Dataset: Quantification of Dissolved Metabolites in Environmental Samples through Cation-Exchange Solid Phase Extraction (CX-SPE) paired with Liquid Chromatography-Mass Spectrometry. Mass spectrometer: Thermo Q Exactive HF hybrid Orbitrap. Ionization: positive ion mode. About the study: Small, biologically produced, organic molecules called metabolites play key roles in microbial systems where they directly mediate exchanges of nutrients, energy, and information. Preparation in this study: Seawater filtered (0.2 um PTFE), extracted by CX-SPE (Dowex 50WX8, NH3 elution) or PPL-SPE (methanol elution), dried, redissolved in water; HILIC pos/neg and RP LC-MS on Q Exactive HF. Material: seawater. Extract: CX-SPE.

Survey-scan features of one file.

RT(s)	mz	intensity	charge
543	167.093	4.2e5	-
543	117.103	3.9e5	-
543	175.098	3.6e5	-
543	202.109	3.3e5	-
543	113.083	3.1e5	-
543	114.067	3.0e5	-
543	139.087	2.8e5	-
543	156.077	2.7e5	-
543	128.954	2.5e5	-
543	192.124	2.5e5	-
543	153.077	2.3e5	-
543	176.093	2.3e5	-
543	231.134	2.2e5	-
543	81.045	2.2e5	-
543	216.125	2.2e5	-
543	62.982	2.1e5	-
543	134.071	2.0e5	-
543	123.092	2.0e5	-
543	182.129	2.0e5	-
543	108.056	2.0e5	-
543	157.097	1.6e5	-
543	212.033	1.6e5	-
543	229.119	1.5e5	-
543	198.124	1.5e5	-
543	195.088	1.4e5	-
543	246.135	1.3e5	-
543	233.115	1.3e5	-
543	226.123	1.3e5	-
543	96.056	1.2e5	-
543	168.069	1.2e5	-
543	107.061	1.1e5	-
543	243.135	1.1e5	-
547	104.071	1.1e6	-
552	155.082	2.3e5	1
553	503.124	1.9e5	-
557	152.046	1.6e5	-
557	127.073	1.2e5	-
558	169.072	1.2e6	1
558	153.090	9.1e5	1
558	116.071	5.8e5	1
